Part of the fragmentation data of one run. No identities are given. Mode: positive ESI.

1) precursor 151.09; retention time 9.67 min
58.0652 321
59.0731 290
76.0753 999

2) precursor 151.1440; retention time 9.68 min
58.0652 335
59.0732 282
76.0754 999

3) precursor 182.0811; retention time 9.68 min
87.0441 663
96.0442 999
137.0455 234
182.0804 437

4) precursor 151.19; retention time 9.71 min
58.0656 331
59.0732 264
76.0760 999

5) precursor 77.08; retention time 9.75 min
59.0688 999
60.0766 681
77.0788 309

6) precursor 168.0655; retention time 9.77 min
73.0285 128
89.0596 41
95.0601 67
96.0445 546
150.0550 51
168.0659 999

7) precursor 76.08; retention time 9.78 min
58.0655 999
59.0730 533

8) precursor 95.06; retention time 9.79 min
53.9978 882
54.0344 450
68.0497 161
95.0602 999

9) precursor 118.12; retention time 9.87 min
58.0652 999
59.0732 631

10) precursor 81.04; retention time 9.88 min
53.9978 341
54.0343 999

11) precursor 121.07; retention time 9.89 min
58.0652 318
59.0689 842
61.0399 999
103.0586 48
104.0660 88
121.0686 476

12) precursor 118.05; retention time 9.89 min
58.0652 999
59.0732 617

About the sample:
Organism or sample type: Homo sapiens
Instrument: Q Exactive
Method: pHILIC, Q Exactive, positive mode MS/MS
Clinical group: resistant hypertension patients
Smoking: ExSmoker
Material: urine
Extract: chloroform/methanol/water (1:3:1)
Title: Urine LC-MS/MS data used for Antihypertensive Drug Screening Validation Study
